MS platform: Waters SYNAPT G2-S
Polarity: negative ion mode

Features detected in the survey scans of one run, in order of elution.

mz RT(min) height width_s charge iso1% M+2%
165.039 0.70 2.6e4 17 - - -
179.055 0.76 1.4e5 17 - - -
101.024 0.76 2.8e3 12 - - -
191.018 0.85 7.8e5 17 - - -
111.008 0.85 4.3e5 13 - - -
167.020 0.85 2.1e5 13 - - -
173.008 0.85 5.3e4 13 - - -
129.019 0.85 4.3e4 17 - - -
254.979 0.85 3.3e4 17 - - -
147.029 0.85 6.7e3 17 - - -
133.050 0.85 3.5e3 20 - - -
243.059 0.85 2.6e3 17 - - -
190.016 0.85 1.9e3 13 - - -
204.979 0.91 1.6e4 12 - - -
336.855 0.91 1.2e4 17 - - -
194.926 0.91 6.7e3 17 - - -
134.894 0.91 2.5e3 20 - - -
310.965 0.99 2.3e4 15 - - -
430.911 0.99 7.2e3 12 - - -
188.985 0.99 5.6e3 12 - - -
435.950 0.99 4.8e3 15 - - -
524.968 0.99 4.1e3 12 - - -
452.893 0.99 3.8e3 16 - - -
363.875 0.99 3.5e3 16 - - -
341.894 0.99 2.9e3 15 - - -
348.920 0.99 2.6e3 16 - - -
253.917 0.99 1.8e3 12 - - -
405.022 1.04 2.1e4 12 1 13 -
332.946 1.04 1.2e4 16 - - -
427.003 1.04 6.8e3 20 - - -
354.928 1.04 2.2e3 16 - - -
227.995 1.10 2.3e4 20 1 9 5
128.035 1.10 5.9e3 15 - - -
387.011 1.10 3.6e3 20 - - -
188.055 1.10 1.8e3 20 - - -
148.040 1.10 1.8e3 20 - - -
222.990 1.18 8.5e4 13 1 6 -
189.039 1.18 1.0e4 13 - - -
302.048 1.18 6.2e3 23 - - -
342.039 1.18 4.4e3 16 - - -
240.049 1.18 4.3e3 16 - - -
342.937 1.18 3.7e3 16 - - -
220.974 1.18 3.5e3 20 - - -
159.065 1.18 2.7e3 16 - - -
365.130 1.18 2.3e3 23 - - -
249.004 1.18 2.1e3 23 - - -
440.004 1.18 1.7e3 25 - - -
260.020 1.24 6.1e4 16 - - -
282.002 1.24 1.6e4 16 1 13 -
218.995 1.24 1.5e4 16 - - -
176.979 1.24 4.7e3 16 - - -
301.052 1.24 3.9e3 21 - - -
117.019 1.24 2.4e3 12 - - -
180.065 1.24 2.4e3 16 1 19 -
197.066 1.32 1.4e4 16 - - -
192.980 1.32 1.4e4 16 - - -
225.061 1.32 1.4e4 16 - - -
263.020 1.32 7.0e3 16 1 13 -
191.001 1.32 5.2e3 13 - - -
343.062 1.32 2.7e3 28 1 22 -
211.045 1.32 1.7e3 16 - - -
205.033 1.38 2.3e3 16 - - -
168.029 1.38 2.3e3 25 - - -
198.039 1.38 2.0e3 20 - - -
188.001 1.45 1.2e4 12 - - -
324.068 1.45 6.8e3 15 1 21 -
188.985 1.45 5.7e3 12 - - -
280.025 1.45 4.0e3 12 - - -
232.027 1.45 3.7e3 15 - - -
167.034 1.45 2.8e3 15 - - -
182.045 1.51 3.6e4 25 1 10 -
138.056 1.51 2.1e4 16 - - -
180.052 1.51 9.7e3 16 - - -
144.066 1.51 4.0e3 16 - - -
202.017 1.51 2.9e3 20 - - -
108.045 1.51 2.4e3 16 - - -
215.102 1.51 2.3e3 28 - - -
319.063 1.57 4.0e4 15 1 12 -
204.980 1.57 1.4e4 20 1 6 -
197.044 1.57 9.8e3 15 - - -
341.044 1.57 5.7e3 20 - - -
163.060 1.57 2.8e3 15 - - -
439.014 1.57 2.7e3 20 - - -
143.034 1.57 2.3e3 15 - - -
181.036 1.65 2.0e5 13 - - -
258.005 1.65 2.0e4 20 1 9 7
219.076 1.65 3.5e3 16 - - -
355.084 1.65 2.8e3 28 - - -
137.035 1.65 2.8e3 20 - - -
317.047 1.65 2.5e3 25 - - -
138.031 1.71 1.1e4 13 - - -
363.076 1.71 5.8e3 16 - - -
423.015 1.71 2.3e3 12 - - -
289.053 1.71 1.7e3 16 - - -
165.041 1.79 1.3e5 17 - - -
197.067 1.79 2.6e4 12 - - -
222.990 1.79 8.8e3 12 - - -
147.066 1.79 7.3e3 17 - - -
270.106 1.79 6.4e3 25 - - -
263.021 1.79 6.0e3 29 - - -
310.111 1.79 5.6e3 25 1 15 -
144.030 1.79 5.0e3 29 - - -
141.019 1.79 3.3e3 17 - - -
227.995 1.84 1.2e5 17 1 8 -
301.052 1.84 5.7e3 17 - - -
262.072 1.84 3.2e3 24 - - -
164.034 1.84 1.7e3 29 - - -
407.023 1.84 1.6e3 17 - - -
206.996 1.92 2.3e5 12 - - -
274.000 1.92 1.3e5 12 - - -
220.974 1.92 1.7e4 17 - - -
124.040 1.92 1.1e4 12 - - -
287.074 1.92 1.0e4 20 - - -
329.083 1.92 7.5e3 20 - - -
148.040 1.92 6.9e3 15 - - -
249.005 1.92 6.2e3 25 - - -
131.035 1.92 5.4e3 15 - - -
315.068 1.92 4.5e3 32 - - -
260.020 1.92 3.1e3 20 - - -
368.093 1.92 2.9e3 20 - - -
202.017 1.92 2.7e3 20 - - -
239.995 1.92 2.5e3 32 - - -
394.103 1.92 2.4e3 12 - - -
229.070 1.92 2.3e3 32 - - -
333.025 1.92 2.3e3 20 - - -
345.077 1.92 1.9e3 15 - - -
264.088 1.92 1.9e3 20 - - -
419.149 1.92 1.7e3 58 - - -
447.106 1.92 1.7e3 17 - - -
218.011 1.92 1.7e3 20 - - -
195.051 1.98 6.2e5 17 - - -
218.995 1.98 1.5e5 17 - - -
303.068 1.98 8.1e4 12 1 12 -
162.055 1.98 2.9e4 20 - - -
137.024 1.98 2.3e4 12 - - -
232.974 1.98 2.1e4 15 - - -
167.034 1.98 1.7e4 12 - - -
125.024 1.98 1.6e4 20 - - -
113.024 1.98 1.6e4 37 1 6 -
278.067 1.98 1.1e4 12 - - -
147.032 1.98 8.8e3 34 - - -
139.040 1.98 8.6e3 20 - - -
153.019 1.98 8.1e3 17 - - -
246.006 1.98 5.7e3 17 - - -
411.121 1.98 5.6e3 12 1 24 -
253.081 1.98 5.5e3 20 - - -
341.046 1.98 5.0e3 12 - - -
429.096 1.98 4.8e3 24 - - -
354.079 1.98 4.6e3 20 - - -
286.035 1.98 4.5e3 25 - - -
389.102 1.98 3.4e3 17 - - -
178.050 1.98 2.9e3 17 - - -
187.060 1.98 2.7e3 24 - - -
194.045 2.04 9.1e4 12 - - -
233.011 2.04 8.7e4 16 1 8 -
230.995 2.04 8.1e4 12 - - -
246.989 2.04 6.7e4 12 1 9 -
343.062 2.04 3.7e4 12 - - -
151.039 2.04 3.3e4 32 - - -
150.055 2.04 3.2e4 16 - - -
330.024 2.04 3.1e4 17 - - -
211.060 2.04 2.7e4 20 - - -
375.124 2.04 2.0e4 16 1 15 -
274.036 2.04 2.0e4 16 - - -
413.102 2.04 1.5e4 16 - - -
427.117 2.04 1.4e4 16 1 23 -
357.077 2.04 1.3e4 29 1 17 -
227.102 2.04 1.2e4 16 - - -
165.018 2.04 8.5e3 24 - - -
153.055 2.04 8.3e3 29 - - -
359.092 2.04 6.9e3 16 - - -
145.050 2.04 6.5e3 25 - - -
123.045 2.04 5.9e3 16 - - -
415.117 2.04 5.8e3 24 - - -
274.984 2.04 4.1e3 25 - - -
271.079 2.04 4.1e3 24 - - -
277.035 2.04 3.7e3 29 - - -
565.105 2.04 3.6e3 16 - - -
292.083 2.04 3.3e3 20 - - -
443.111 2.04 2.9e3 29 - - -
291.015 2.04 2.8e3 41 - - -
387.123 2.04 2.7e3 20 - - -
393.132 2.04 1.8e3 29 - - -
234.972 2.04 1.8e3 24 - - -
290.066 2.04 1.7e3 12 - - -
188.985 2.12 6.6e5 13 - - -
109.029 2.12 9.4e4 17 - - -
121.029 2.12 7.8e4 24 - - -
204.980 2.12 7.2e4 20 - - -
303.014 2.12 2.9e4 17 - - -
157.050 2.12 2.8e4 20 - - -
543.125 2.12 2.7e4 17 1 24 -
181.050 2.12 2.7e4 13 - - -
305.030 2.12 1.7e4 17 - - -
285.142 2.12 8.2e3 12 - - -
353.083 2.12 6.8e3 17 - - -
343.099 2.12 6.7e3 24 - - -
191.055 2.12 6.4e3 29 - - -
162.022 2.12 6.1e3 17 - - -
187.006 2.12 4.6e3 17 - - -
209.043 2.12 4.5e3 17 - - -
355.061 2.12 3.9e3 29 - - -
447.050 2.12 3.9e3 17 - - -
119.050 2.12 3.6e3 17 - - -
361.145 2.12 3.4e3 25 - - -
399.087 2.12 3.4e3 36 - - -
411.086 2.12 2.4e3 24 - - -
403.118 2.12 2.3e3 34 - - -
379.058 2.12 2.2e3 25 - - -
417.133 2.12 1.8e3 41 - - -
261.005 2.18 1.4e5 17 1 9 -
317.029 2.18 4.2e4 17 - - -
230.011 2.18 2.4e4 17 - - -
175.024 2.18 2.3e4 37 1 7 -
276.999 2.18 1.3e4 17 - - -
282.986 2.18 1.2e4 20 - - -
385.108 2.18 8.5e3 17 - - -
401.139 2.18 7.3e3 37 1 21 -
272.020 2.18 6.2e3 17 - - -
160.040 2.18 5.7e3 29 - - -
197.044 2.18 5.3e3 13 - - -
247.026 2.18 4.8e3 25 - - -
321.114 2.18 4.8e3 24 - - -
381.076 2.18 4.7e3 46 - - -
149.060 2.18 4.0e3 17 - - -
333.114 2.18 3.6e3 29 - - -
163.039 2.18 3.4e3 22 - - -
337.050 2.18 2.8e3 20 - - -
356.094 2.18 2.3e3 32 - - -
379.154 2.18 2.3e3 32 - - -
417.169 2.18 1.9e3 20 - - -
239.054 2.18 1.9e3 29 - - -
363.160 2.18 1.7e3 34 - - -
405.169 2.18 1.7e3 41 - - -
369.077 2.27 1.6e5 17 - - -
258.989 2.27 6.5e4 17 1 10 -
275.020 2.27 3.9e4 17 - - -
173.045 2.27 2.6e4 24 - - -
179.033 2.27 1.7e4 22 - - -
391.058 2.27 1.2e4 17 - - -
341.083 2.27 1.0e4 33 - - -
135.045 2.27 7.5e3 29 - - -
291.051 2.27 7.1e3 12 - - -
242.994 2.27 5.1e3 22 - - -
255.086 2.27 5.1e3 17 - - -
465.096 2.27 2.5e3 22 - - -
203.000 2.32 6.2e5 20 - - -
245.010 2.32 2.5e5 17 - - -
371.092 2.32 1.3e5 17 1 15 -
218.995 2.32 4.6e4 17 - - -
123.045 2.32 3.5e4 25 - - -
327.067 2.32 2.6e4 20 - - -
393.074 2.32 1.6e4 20 1 16 -
377.139 2.32 1.2e4 17 1 18 -
383.092 2.32 1.1e4 17 1 24 -
399.122 2.32 9.4e3 17 - - -
165.055 2.32 9.4e3 17 - - -
270.989 2.32 9.4e3 20 - - -
193.049 2.32 6.3e3 46 - - -
401.101 2.32 5.3e3 41 - - -
259.116 2.32 4.2e3 34 - - -
333.059 2.32 2.7e3 17 - - -
397.070 2.32 2.4e3 41 - - -
237.074 2.32 2.4e3 24 - - -
315.013 2.32 2.3e3 33 - - -
511.099 2.32 2.1e3 32 - - -
251.054 2.32 1.7e3 34 - - -
423.084 2.32 1.7e3 37 - - -
145.062 2.41 8.2e5 12 - - -
289.035 2.41 5.0e4 12 - - -
132.045 2.41 3.3e4 24 - - -
215.000 2.41 2.6e4 16 - - -
273.004 2.41 2.4e4 20 - - -
128.035 2.41 1.5e4 20 - - -
250.070 2.41 1.2e4 25 - - -
339.087 2.41 7.8e3 20 - - -
210.075 2.41 4.8e3 17 - - -
311.073 2.41 3.4e3 41 - - -
206.080 2.41 3.0e3 29 - - -
360.065 2.41 2.7e3 20 - - -
241.117 2.47 5.7e5 17 1 10 1
178.050 2.47 4.6e5 12 1 8 -
287.020 2.47 1.5e5 12 - - -
134.061 2.47 9.9e4 12 - - -
233.010 2.47 1.4e4 25 - - -
525.114 2.47 1.4e4 20 1 27 -
401.175 2.47 1.2e4 17 - - -
207.064 2.47 9.6e3 17 - - -
195.065 2.47 8.2e3 29 - - -
335.130 2.47 5.2e3 17 - - -
383.038 2.47 5.2e3 20 - - -
357.113 2.47 3.4e3 41 - - -
329.029 2.47 3.2e3 17 - - -
299.019 2.47 2.6e3 17 - - -
369.111 2.47 2.5e3 29 - - -
397.107 2.47 2.0e3 62 - - -
199.060 2.47 1.8e3 49 - - -
230.011 2.53 3.3e5 12 - - -
242.011 2.53 6.7e4 16 - - -
150.055 2.53 3.9e4 12 - - -
367.098 2.53 3.0e4 16 1 21 -
415.026 2.53 1.7e4 16 - - -
371.129 2.53 1.2e4 20 - - -
162.055 2.53 1.1e4 20 - - -
191.055 2.53 6.3e3 16 - - -
331.044 2.53 4.2e3 16 - - -
355.097 2.53 4.0e3 16 - - -
435.083 2.53 2.3e3 29 - - -
197.081 2.53 2.1e3 44 - - -
183.065 2.53 1.9e3 53 - - -
257.010 2.61 1.9e4 17 - - -
259.025 2.61 1.5e4 17 - - -
177.054 2.61 6.1e3 20 - - -
137.060 2.61 5.5e3 20 - - -
425.101 2.61 4.7e3 25 1 22 -
361.108 2.61 4.3e3 16 - - -
429.041 2.61 3.0e3 20 - - -
343.135 2.61 2.9e3 29 - - -
229.015 2.61 2.5e3 25 - - -
389.080 2.61 2.1e3 37 - - -
393.169 2.61 1.8e3 17 - - -
179.070 2.61 1.7e3 53 - - -
201.112 2.66 1.6e4 17 - - -
193.034 2.66 1.1e4 17 - - -
299.073 2.66 7.2e3 29 - - -
215.091 2.66 5.3e3 50 - - -
130.087 2.66 5.3e3 20 - - -
439.117 2.66 3.0e3 49 - - -
205.049 2.66 2.6e3 17 - - -
347.129 2.66 2.5e3 29 - - -
203.070 2.66 2.4e3 17 - - -
301.035 2.66 2.3e3 17 - - -
343.044 2.66 1.7e3 17 - - -
203.000 2.75 1.9e5 21 - - -
350.083 2.75 6.1e4 13 - - -
123.045 2.75 2.1e4 13 - - -
345.150 2.75 2.0e4 17 - - -
469.126 2.75 1.7e4 24 - - -
353.082 2.75 1.1e4 17 - - -
403.154 2.75 9.6e3 17 - - -
245.046 2.75 7.0e3 17 - - -
331.099 2.75 5.2e3 17 - - -
395.090 2.75 3.6e3 49 - - -
349.144 2.75 3.1e3 24 - - -
413.136 2.75 2.7e3 12 - - -
192.065 2.75 2.3e3 13 - - -
239.089 2.75 2.3e3 17 - - -
447.179 2.75 2.2e3 29 - - -
471.137 2.75 1.6e3 24 - - -
151.039 2.80 3.9e4 17 - - -
359.129 2.80 9.7e3 32 - - -
363.124 2.80 7.5e3 17 - - -
373.108 2.80 7.4e3 13 - - -
329.029 2.80 4.8e3 20 - - -
199.096 2.80 3.4e3 25 - - -
379.096 2.80 3.0e3 24 - - -
409.106 2.80 2.9e3 41 - - -
254.993 2.80 1.7e3 52 - - -
107.050 2.88 5.8e5 12 1 6 -
187.096 2.88 8.4e4 12 - - -
319.045 2.88 2.0e3 28 - - -
187.006 2.94 6.3e6 12 1 11 -
173.081 2.94 2.6e3 17 - - -
203.000 3.00 7.2e4 12 - - -
273.004 3.00 4.9e4 12 - - -
195.065 3.00 3.0e4 25 - - -
193.049 3.00 1.3e4 15 - - -
217.015 3.00 7.4e3 28 - - -
557.247 3.00 2.0e3 17 - - -
465.189 3.00 1.6e3 42 - - -
255.133 3.08 5.8e5 25 - - -
145.062 3.08 1.4e5 17 - - -
383.092 3.08 1.9e4 13 - - -
165.055 3.08 5.0e3 17 - - -
465.124 3.08 4.6e3 33 - - -
385.107 3.08 4.5e3 33 - - -
427.153 3.08 2.6e3 25 - - -
401.174 3.08 2.1e3 40 - - -
379.155 3.14 3.0e4 13 - - -
459.142 3.14 1.7e4 17 - - -
283.024 3.14 1.5e4 24 - - -
375.124 3.14 1.5e4 21 1 16 -
207.063 3.14 9.5e3 17 - - -
527.239 3.14 8.5e3 28 - - -
401.137 3.14 6.4e3 17 - - -
397.105 3.14 5.9e3 17 1 17 -
237.073 3.14 5.2e3 25 - - -
439.116 3.14 4.2e3 17 - - -
135.045 3.14 4.2e3 28 - - -
481.123 3.14 3.9e3 13 - - -
179.034 3.14 2.8e3 20 - - -
343.099 3.14 2.1e3 21 - - -
329.120 3.14 1.9e3 12 - - -
449.100 3.14 1.8e3 12 - - -
497.229 3.22 1.7e4 17 - - -
437.101 3.22 5.3e3 20 - - -
299.019 3.22 4.1e3 17 - - -
299.157 3.22 3.0e3 37 - - -
349.145 3.22 2.5e3 17 - - -
397.144 3.22 2.3e3 45 - - -
